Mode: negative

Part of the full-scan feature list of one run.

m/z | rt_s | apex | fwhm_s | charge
739.639 | 223 | 1.2e3 | 4 | -
885.111 | 223 | 7.9e2 | 5 | 1
883.112 | 223 | 6.5e2 | 4 | 1
882.110 | 223 | 5.2e2 | 5 | -
775.199 | 223 | 4.2e2 | 4 | 1
879.112 | 223 | 3.8e2 | 5 | 1
1535.367 | 223 | 2.9e2 | 4 | -
743.242 | 223 | 2.7e2 | 6 | -
857.155 | 223 | 2.4e2 | 3 | -
1581.371 | 223 | 1.5e2 | 4 | -
1532.355 | 223 | 1.2e2 | 4 | -
866.097 | 223 | 1.2e2 | 4 | -
1538.371 | 223 | 1.1e2 | 4 | -
1607.338 | 223 | 1.1e2 | 4 | -
765.668 | 223 | 8.0e1 | 5 | -
863.101 | 223 | 7.9e1 | 5 | -
862.106 | 223 | 4.2e1 | 7 | -
847.140 | 223 | 3.6e1 | 8 | -
841.144 | 224 | 1.1e3 | 8 | 1
838.145 | 224 | 3.2e2 | 10 | -
795.134 | 224 | 2.4e2 | 5 | 1
834.143 | 224 | 1.7e2 | 5 | 1
743.041 | 224 | 1.5e2 | 5 | -
840.146 | 224 | 1.2e2 | 4 | -
864.099 | 224 | 1.2e2 | 5 | -
792.131 | 224 | 9.2e1 | 4 | 1
807.213 | 224 | 6.8e1 | 5 | -
1165.749 | 224 | 5.7e1 | 5 | -
944.067 | 224 | 4.7e1 | 11 | -
1008.993 | 224 | 3.6e1 | 8 | -
829.144 | 224 | 2.6e1 | 9 | -
1163.281 | 225 | 2.7e2 | 5 | -
422.059 | 227 | 1.1e3 | 4 | -
325.091 | 227 | 8.4e1 | 5 | -
386.121 | 228 | 1.0e3 | 3 | -
533.041 | 228 | 5.6e2 | 4 | -
223.062 | 228 | 2.5e2 | 4 | -
528.010 | 228 | 2.3e2 | 3 | -
824.153 | 228 | 1.6e2 | 3 | -
526.035 | 228 | 1.5e2 | 3 | -
